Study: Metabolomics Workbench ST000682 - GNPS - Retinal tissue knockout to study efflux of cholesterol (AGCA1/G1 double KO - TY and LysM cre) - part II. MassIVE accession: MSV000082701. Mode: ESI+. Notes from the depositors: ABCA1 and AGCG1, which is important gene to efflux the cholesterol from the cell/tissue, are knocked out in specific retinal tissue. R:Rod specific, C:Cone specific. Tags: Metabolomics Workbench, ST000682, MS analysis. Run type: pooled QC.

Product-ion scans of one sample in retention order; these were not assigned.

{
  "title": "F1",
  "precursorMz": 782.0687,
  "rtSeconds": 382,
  "m_z": [773.539, 746.567, 601.519, 579.535, 195.003, 184.073],
  "h": [100, 28, 2, 4, 6, 27]
}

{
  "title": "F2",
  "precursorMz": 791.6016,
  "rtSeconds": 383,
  "m_z": [782.569, 773.544, 733.608, 650.521, 649.517, 606.553, 605.547, 184.073],
  "h": [16, 8, 5, 100, 7, 29, 3, 8]
}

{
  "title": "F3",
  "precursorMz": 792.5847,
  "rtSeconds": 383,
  "m_z": [792.583, 790.059, 734.570, 651.527, 650.522, 649.515, 607.557, 606.553, 605.549, 184.073],
  "h": [100, 1, 6, 14, 10, 2, 4, 3, 1, 18]
}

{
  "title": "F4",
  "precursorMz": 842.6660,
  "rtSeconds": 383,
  "m_z": [804.577, 792.588, 784.585, 746.568, 701.546, 657.574, 656.566, 184.073],
  "h": [5, 9, 100, 4, 3, 13, 2, 12]
}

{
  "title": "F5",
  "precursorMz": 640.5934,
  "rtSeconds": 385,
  "m_z": [640.588, 638.559, 623.510, 623.315, 605.581, 605.530, 580.362, 567.265, 567.242, 511.191, 510.172, 336.180, 311.294, 283.263, 272.206, 255.234],
  "h": [100, 1, 3, 11, 1, 2, 1, 1, 1, 2, 1, 1, 4, 24, 1, 5]
}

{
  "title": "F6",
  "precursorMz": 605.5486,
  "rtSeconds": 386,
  "m_z": [605.546, 603.385, 575.303, 441.282, 428.255, 347.185, 347.168, 117.010],
  "h": [31, 3, 100, 4, 2, 2, 4, 35]
}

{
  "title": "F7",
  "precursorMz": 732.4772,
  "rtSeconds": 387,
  "m_z": [730.278, 714.599, 605.319, 575.310, 185.075, 184.072, 124.999],
  "h": [6, 10, 9, 4, 33, 100, 4]
}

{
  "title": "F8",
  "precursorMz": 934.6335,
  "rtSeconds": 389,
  "m_z": [934.633, 816.556, 772.585, 675.536, 631.565, 184.072],
  "h": [90, 76, 5, 100, 4, 15]
}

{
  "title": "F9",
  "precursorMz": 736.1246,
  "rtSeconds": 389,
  "m_z": [734.233, 733.226, 186.078, 185.076, 184.073, 125.000, 86.098],
  "h": [3, 2, 7, 30, 100, 5, 2]
}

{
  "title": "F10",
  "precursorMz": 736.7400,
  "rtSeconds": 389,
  "m_z": [734.231, 498.345, 497.343, 186.077, 185.075, 184.073, 125.000, 86.097],
  "h": [9, 2, 2, 26, 44, 100, 5, 2]
}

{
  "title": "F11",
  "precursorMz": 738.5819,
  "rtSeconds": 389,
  "m_z": [738.583, 736.578, 187.081, 186.077, 185.076, 184.073, 124.999],
  "h": [100, 49, 2, 15, 22, 52, 2]
}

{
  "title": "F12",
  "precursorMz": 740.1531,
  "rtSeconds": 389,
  "m_z": [738.584, 736.573, 187.081, 186.078, 185.076, 184.073],
  "h": [100, 23, 3, 9, 9, 17]
}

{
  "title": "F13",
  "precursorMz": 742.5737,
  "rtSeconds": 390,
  "m_z": [742.565, 738.584, 736.577, 734.567, 627.537, 601.520, 184.073],
  "h": [100, 20, 4, 4, 1, 49, 20]
}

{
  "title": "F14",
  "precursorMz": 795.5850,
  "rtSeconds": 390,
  "m_z": [795.593, 778.558, 756.555, 737.580, 697.481, 579.536, 573.487, 551.501, 146.982],
  "h": [8, 7, 100, 3, 23, 36, 16, 9, 2]
}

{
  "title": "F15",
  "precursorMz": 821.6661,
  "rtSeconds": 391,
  "m_z": [810.603, 756.552, 734.570, 184.074],
  "h": [100, 4, 12, 28]
}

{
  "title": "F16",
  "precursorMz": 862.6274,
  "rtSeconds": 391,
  "m_z": [862.626, 821.596, 810.605, 806.568, 756.546, 734.568, 184.073],
  "h": [54, 7, 100, 12, 3, 30, 21]
}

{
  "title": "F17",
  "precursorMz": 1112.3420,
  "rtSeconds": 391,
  "m_z": [862.627, 821.586, 810.601, 806.570, 757.557, 756.555, 735.577, 734.570, 697.477, 677.560, 184.073],
  "h": [100, 5, 80, 25, 11, 53, 10, 72, 3, 2, 16]
}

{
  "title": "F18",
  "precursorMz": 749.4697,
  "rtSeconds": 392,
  "m_z": [747.138, 737.581, 731.521, 608.512, 607.505, 509.285, 508.282, 386.277, 385.273, 365.265, 364.261, 280.272, 279.268, 267.287, 266.284],
  "h": [4, 12, 8, 48, 4, 9, 6, 100, 79, 37, 49, 3, 4, 3, 3]
}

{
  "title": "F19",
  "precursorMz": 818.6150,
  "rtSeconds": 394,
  "m_z": [778.540, 760.585, 677.543, 637.520, 184.073],
  "h": [9, 100, 3, 10, 15]
}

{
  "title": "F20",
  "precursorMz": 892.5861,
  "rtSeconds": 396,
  "m_z": [892.596, 860.611, 834.603, 774.544, 761.592, 760.588, 751.566, 633.521, 390.279, 385.273, 184.073],
  "h": [59, 21, 100, 24, 2, 5, 38, 3, 3, 7, 16]
}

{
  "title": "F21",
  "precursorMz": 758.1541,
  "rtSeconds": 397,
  "m_z": [185.076, 184.073],
  "h": [4, 100]
}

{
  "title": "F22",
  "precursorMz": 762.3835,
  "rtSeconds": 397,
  "m_z": [760.163, 758.624, 757.624, 186.077, 185.076, 184.073, 125.000, 86.097],
  "h": [11, 9, 13, 24, 47, 100, 5, 2]
}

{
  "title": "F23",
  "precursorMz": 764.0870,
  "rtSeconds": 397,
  "m_z": [579.533, 186.078, 185.076, 184.073, 124.999],
  "h": [5, 18, 35, 100, 4]
}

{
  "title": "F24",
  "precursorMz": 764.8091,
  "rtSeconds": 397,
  "m_z": [762.593, 762.148, 623.493, 579.534, 187.081, 186.078, 185.076, 184.073],
  "h": [100, 3, 17, 41, 5, 26, 28, 66]
}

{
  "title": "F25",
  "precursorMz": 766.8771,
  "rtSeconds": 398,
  "m_z": [764.596, 763.599, 762.597, 625.519, 623.509, 579.535, 186.079, 185.077, 184.073],
  "h": [100, 10, 15, 7, 4, 8, 4, 3, 7]
}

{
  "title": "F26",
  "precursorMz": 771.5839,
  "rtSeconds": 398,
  "m_z": [766.570, 765.601, 764.598, 763.591, 762.595, 761.586, 760.586, 723.498, 630.548, 625.521, 623.511, 599.505, 580.531, 579.533, 577.516, 186.077, 185.075, 184.074],
  "h": [24, 14, 100, 13, 17, 6, 37, 7, 3, 15, 5, 3, 3, 9, 2, 2, 2, 19]
}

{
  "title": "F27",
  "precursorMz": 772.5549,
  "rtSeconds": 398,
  "m_z": [772.555, 766.572, 765.604, 764.599, 763.597, 762.588, 761.588, 760.585, 729.470, 723.497, 723.468, 630.548, 625.515, 623.510, 599.504, 579.535, 577.526, 184.073],
  "h": [69, 27, 13, 100, 14, 25, 25, 91, 3, 8, 3, 10, 14, 5, 11, 10, 5, 37]
}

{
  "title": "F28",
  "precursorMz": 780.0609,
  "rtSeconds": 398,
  "m_z": [772.574, 772.526, 771.594, 766.556, 765.602, 764.601, 764.526, 763.591, 762.594, 761.586, 760.587, 729.509, 729.481, 723.502, 639.534, 630.547, 625.523, 184.073],
  "h": [70, 62, 33, 12, 13, 100, 6, 15, 32, 41, 97, 6, 9, 11, 17, 12, 15, 34]
}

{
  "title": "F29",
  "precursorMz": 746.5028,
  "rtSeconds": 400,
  "m_z": [746.510, 703.470, 692.521, 577.521, 551.504],
  "h": [30, 3, 47, 4, 100]
}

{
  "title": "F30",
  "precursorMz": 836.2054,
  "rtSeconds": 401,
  "m_z": [833.941, 786.605, 651.535, 186.077, 185.075, 184.073, 124.999],
  "h": [6, 5, 7, 8, 26, 100, 4]
}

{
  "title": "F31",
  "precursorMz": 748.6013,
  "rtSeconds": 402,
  "m_z": [733.624, 733.548, 726.544, 700.524, 607.510, 585.525, 385.275, 364.261, 184.073],
  "h": [74, 2, 39, 2, 5, 36, 18, 8, 100]
}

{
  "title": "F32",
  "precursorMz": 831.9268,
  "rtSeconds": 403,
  "m_z": [811.608, 776.561, 773.513, 748.590, 649.518, 635.542, 390.276, 387.287, 184.072],
  "h": [3, 100, 4, 4, 4, 85, 3, 7, 4]
}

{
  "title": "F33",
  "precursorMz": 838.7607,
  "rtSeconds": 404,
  "m_z": [836.606, 653.548, 652.539, 651.537, 187.080, 186.078, 185.076, 184.074],
  "h": [5, 55, 26, 4, 4, 26, 35, 100]
}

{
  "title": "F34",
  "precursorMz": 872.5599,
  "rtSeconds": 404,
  "m_z": [872.562, 838.618, 838.545, 837.612, 653.548, 186.078, 185.078, 184.074],
  "h": [12, 100, 5, 22, 11, 2, 3, 7]
}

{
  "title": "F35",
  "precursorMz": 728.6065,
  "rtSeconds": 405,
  "m_z": [718.554, 710.593, 587.530, 577.520, 566.550, 548.538, 530.528, 264.268, 184.074],
  "h": [22, 32, 8, 100, 2, 15, 4, 12, 6]
}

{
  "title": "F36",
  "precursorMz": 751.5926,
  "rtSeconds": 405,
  "m_z": [749.150, 733.537, 610.527, 609.522, 485.287, 484.281, 391.281, 390.277, 388.292, 387.289, 365.264, 364.261, 362.277, 361.274, 292.299, 269.226, 203.179, 184.073],
  "h": [4, 8, 65, 25, 8, 7, 42, 68, 15, 22, 5, 8, 73, 100, 5, 5, 5, 7]
}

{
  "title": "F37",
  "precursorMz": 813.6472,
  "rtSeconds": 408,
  "m_z": [811.024, 810.602, 628.537, 186.077, 185.076, 184.073, 124.999],
  "h": [2, 93, 3, 8, 14, 100, 2]
}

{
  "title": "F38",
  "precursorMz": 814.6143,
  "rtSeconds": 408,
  "m_z": [811.941, 810.596, 771.493, 691.529, 673.516, 651.535, 629.545, 628.542, 186.077, 185.076, 184.072, 164.007],
  "h": [5, 36, 61, 4, 91, 12, 12, 5, 19, 29, 100, 10]
}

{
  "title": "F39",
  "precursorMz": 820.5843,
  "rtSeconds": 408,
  "m_z": [820.596, 814.542, 813.616, 771.489, 762.593, 679.556, 673.518, 651.534, 184.073],
  "h": [25, 100, 27, 16, 2, 4, 24, 11, 7]
}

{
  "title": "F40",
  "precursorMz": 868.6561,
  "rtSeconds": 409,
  "m_z": [868.655, 844.641, 832.585, 820.596, 814.623, 814.539, 813.615, 810.601, 786.604, 773.508, 727.569, 703.569, 649.514, 184.073],
  "h": [27, 9, 19, 4, 3, 9, 2, 100, 36, 2, 3, 3, 2, 17]
}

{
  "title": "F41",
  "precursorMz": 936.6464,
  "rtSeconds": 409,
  "m_z": [936.648, 868.648, 844.649, 832.582, 814.540, 810.603, 793.562, 786.599, 727.565, 184.073],
  "h": [54, 23, 4, 9, 3, 100, 3, 17, 3, 21]
}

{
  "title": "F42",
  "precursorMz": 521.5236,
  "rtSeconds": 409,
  "m_z": [503.528, 503.497, 491.504, 283.302, 283.274, 282.275, 265.272, 264.297, 264.269, 253.274, 252.269, 135.117, 121.104],
  "h": [5, 11, 13, 7, 10, 6, 100, 5, 77, 6, 18, 4, 3]
}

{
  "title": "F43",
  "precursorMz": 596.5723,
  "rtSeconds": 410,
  "m_z": [596.573, 521.515, 503.497, 283.281, 265.272, 264.269, 253.267, 252.273, 59.063],
  "h": [41, 100, 6, 3, 62, 49, 5, 6, 31]
}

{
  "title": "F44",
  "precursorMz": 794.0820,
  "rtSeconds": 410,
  "m_z": [653.542, 652.539, 651.536],
  "h": [100, 96, 20]
}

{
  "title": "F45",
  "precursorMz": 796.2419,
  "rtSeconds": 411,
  "m_z": [794.562, 793.551, 779.582, 655.550, 654.544, 653.543, 652.540, 651.535, 627.534, 607.566],
  "h": [34, 15, 2, 55, 17, 100, 56, 10, 8, 31]
}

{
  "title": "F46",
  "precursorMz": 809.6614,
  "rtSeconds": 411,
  "m_z": [796.574, 795.569, 794.564, 793.559, 750.516, 655.549, 654.545, 653.539, 652.539, 651.531, 627.534, 626.521, 607.567, 184.073],
  "h": [100, 4, 7, 2, 5, 66, 17, 35, 12, 2, 8, 3, 35, 17]
}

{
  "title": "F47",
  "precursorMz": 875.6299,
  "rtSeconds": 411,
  "m_z": [875.622, 810.603, 809.585, 796.573, 774.546, 750.522, 655.554, 654.549, 653.546, 652.542, 651.536, 626.515, 607.564, 225.100, 184.073],
  "h": [28, 7, 70, 27, 13, 4, 15, 5, 8, 4, 100, 3, 7, 2, 6]
}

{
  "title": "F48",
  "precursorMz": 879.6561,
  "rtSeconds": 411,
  "m_z": [879.656, 875.629, 809.593, 796.575, 792.548, 774.545, 655.550, 653.545, 651.537, 607.568, 184.073],
  "h": [18, 22, 22, 10, 33, 10, 5, 3, 100, 3, 3]
}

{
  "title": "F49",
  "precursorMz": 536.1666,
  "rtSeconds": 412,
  "m_z": [536.165, 519.141, 503.106, 415.036, 359.029, 344.979, 299.062, 283.029, 281.050, 239.095, 225.042, 223.063, 167.056, 149.044],
  "h": [100, 24, 33, 22, 11, 14, 87, 3, 9, 6, 3, 3, 11, 7]
}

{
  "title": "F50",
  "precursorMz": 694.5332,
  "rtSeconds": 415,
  "m_z": [694.538, 579.533, 564.534, 546.525, 528.512, 516.519, 407.257, 284.296, 280.263, 262.253, 250.252],
  "h": [20, 100, 14, 96, 10, 4, 2, 2, 12, 85, 8]
}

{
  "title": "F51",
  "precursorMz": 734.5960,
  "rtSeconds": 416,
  "m_z": [732.233, 720.591, 184.073],
  "h": [3, 70, 100]
}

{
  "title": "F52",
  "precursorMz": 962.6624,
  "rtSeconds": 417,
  "m_z": [962.662, 774.602, 184.073],
  "h": [100, 53, 20]
}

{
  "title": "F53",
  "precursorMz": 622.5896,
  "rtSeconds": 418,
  "m_z": [622.589, 546.524, 528.514, 516.518, 449.339, 280.265, 262.253, 250.253, 59.062],
  "h": [100, 75, 7, 2, 3, 5, 40, 4, 28]
}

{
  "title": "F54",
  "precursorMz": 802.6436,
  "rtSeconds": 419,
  "m_z": [768.559, 744.590, 709.516, 661.558, 627.535, 413.304, 390.274, 341.306, 219.174, 184.072],
  "h": [38, 100, 5, 3, 91, 7, 3, 13, 3, 18]
}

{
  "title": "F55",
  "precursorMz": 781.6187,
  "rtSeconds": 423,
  "m_z": [781.623, 776.560, 758.551, 722.556, 635.541, 466.330, 392.294, 385.276, 354.282, 307.302, 294.317],
  "h": [14, 26, 3, 2, 18, 2, 37, 100, 2, 8, 10]
}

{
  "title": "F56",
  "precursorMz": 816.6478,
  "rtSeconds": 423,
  "m_z": [816.651, 781.620, 776.566, 760.588, 757.525, 722.547, 635.544, 598.558, 579.532, 508.272, 506.367, 478.330, 466.335, 392.293, 385.276, 307.305, 294.318, 184.073],
  "h": [98, 63, 36, 45, 2, 14, 20, 8, 3, 2, 3, 5, 3, 38, 100, 4, 6, 23]
}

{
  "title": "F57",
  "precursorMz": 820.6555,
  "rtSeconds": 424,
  "m_z": [820.647, 816.649, 764.526, 762.602, 760.579, 623.505, 184.074],
  "h": [30, 3, 2, 100, 2, 3, 14]
}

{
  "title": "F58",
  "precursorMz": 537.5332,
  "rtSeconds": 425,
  "m_z": [537.535, 519.548, 519.515, 519.494, 507.525, 299.308, 285.293, 284.287, 283.289, 282.278, 281.315, 281.290, 267.282, 266.274, 265.271, 264.275, 254.260, 252.271],
  "h": [100, 4, 1, 3, 2, 13, 1, 1, 4, 23, 1, 9, 2, 13, 16, 8, 6, 2]
}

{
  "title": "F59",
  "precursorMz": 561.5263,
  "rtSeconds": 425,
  "m_z": [561.527, 537.535, 519.524, 299.303, 284.283, 282.278, 281.294, 267.281, 266.272, 265.272, 264.272, 253.278],
  "h": [6, 100, 9, 10, 4, 32, 8, 6, 19, 17, 7, 2]
}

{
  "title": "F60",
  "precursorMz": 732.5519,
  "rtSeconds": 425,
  "m_z": [715.533, 591.558, 591.497, 561.536, 537.535, 519.512, 387.285, 299.306, 283.273, 282.278, 281.308, 281.291, 279.267, 267.276, 266.276, 265.273, 264.267, 184.072],
  "h": [4, 7, 2, 9, 100, 5, 4, 6, 4, 27, 6, 5, 3, 6, 16, 14, 6, 20]
}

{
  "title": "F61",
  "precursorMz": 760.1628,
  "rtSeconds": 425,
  "m_z": [752.560, 732.608, 732.553, 611.542, 591.536, 537.534, 512.314, 389.306, 364.261, 361.274, 185.075, 184.073],
  "h": [98, 3, 13, 12, 3, 9, 2, 38, 15, 2, 9, 100]
}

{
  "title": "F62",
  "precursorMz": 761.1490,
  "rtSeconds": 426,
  "m_z": [759.636, 752.557, 742.626, 732.569, 611.542, 537.528, 389.307, 185.075, 184.073],
  "h": [15, 40, 3, 4, 2, 3, 7, 12, 100]
}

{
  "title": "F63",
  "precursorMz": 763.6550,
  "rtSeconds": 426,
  "m_z": [761.610, 761.172, 760.625, 580.538, 525.373, 524.369, 511.357, 185.075, 184.961, 184.856, 184.073, 125.000, 86.097],
  "h": [6, 18, 7, 3, 3, 2, 2, 37, 5, 5, 100, 7, 3]
}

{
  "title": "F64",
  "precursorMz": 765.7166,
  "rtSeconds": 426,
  "m_z": [763.607, 763.172, 580.540, 187.081, 186.078, 185.076, 184.073, 125.000],
  "h": [68, 3, 3, 2, 15, 30, 100, 2]
}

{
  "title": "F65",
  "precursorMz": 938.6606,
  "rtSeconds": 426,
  "m_z": [938.661, 838.635, 784.586, 725.513, 184.073],
  "h": [13, 100, 26, 4, 22]
}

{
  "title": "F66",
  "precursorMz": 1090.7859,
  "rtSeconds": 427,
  "m_z": [1090.784, 938.662, 838.633, 784.581, 725.513, 184.073],
  "h": [98, 27, 100, 22, 4, 13]
}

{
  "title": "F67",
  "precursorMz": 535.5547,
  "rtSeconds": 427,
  "m_z": [517.515, 505.517, 283.281, 282.279, 265.271, 264.268, 253.270, 252.267],
  "h": [21, 6, 14, 12, 100, 94, 9, 9]
}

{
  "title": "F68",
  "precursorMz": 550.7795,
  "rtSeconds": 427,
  "m_z": [535.529, 517.517, 505.522, 283.284, 282.280, 265.272, 264.269, 253.271, 252.267],
  "h": [100, 9, 3, 6, 6, 47, 43, 5, 4]
}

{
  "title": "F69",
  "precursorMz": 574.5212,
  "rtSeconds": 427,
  "m_z": [574.519, 535.528, 517.520, 505.515, 283.280, 282.277, 279.161, 265.272, 264.268, 252.267],
  "h": [100, 48, 4, 1, 2, 2, 1, 13, 12, 1]
}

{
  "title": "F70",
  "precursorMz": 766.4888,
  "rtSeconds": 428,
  "m_z": [651.532, 639.628, 639.592, 625.518, 610.589, 581.548, 574.516, 535.527, 534.531, 517.509, 283.265, 265.271, 264.269, 187.078, 186.077, 185.074, 184.071],
  "h": [2, 11, 4, 2, 44, 2, 100, 23, 2, 2, 2, 2, 5, 2, 9, 7, 15]
}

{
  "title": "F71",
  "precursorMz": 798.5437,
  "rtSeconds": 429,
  "m_z": [798.543, 788.619, 755.497, 657.524, 605.550, 524.371, 184.073, 124.999],
  "h": [89, 100, 14, 5, 2, 4, 61, 3]
}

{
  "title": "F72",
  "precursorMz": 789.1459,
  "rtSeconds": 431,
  "m_z": [787.105, 786.099, 637.561, 185.075, 184.073, 125.000, 86.097],
  "h": [6, 2, 3, 18, 100, 5, 2]
}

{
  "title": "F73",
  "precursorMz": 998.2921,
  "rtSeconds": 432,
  "m_z": [998.292, 963.246, 794.575, 789.621, 788.619, 720.556, 653.548, 579.535, 519.141, 503.104, 445.120, 429.089, 371.102, 359.030, 355.070, 299.062, 297.083, 223.063],
  "h": [100, 12, 28, 17, 3, 1, 21, 1, 3, 8, 14, 14, 22, 5, 16, 5, 2, 2]
}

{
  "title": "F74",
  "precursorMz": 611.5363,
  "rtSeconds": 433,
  "m_z": [611.543, 605.318, 549.256, 493.189, 437.128, 417.158, 361.096, 343.085, 335.179, 305.033, 297.126, 279.115, 271.207, 243.174, 241.062, 223.051, 215.142, 147.117],
  "h": [21, 98, 6, 10, 7, 6, 9, 15, 20, 7, 18, 100, 28, 7, 12, 48, 14, 6]
}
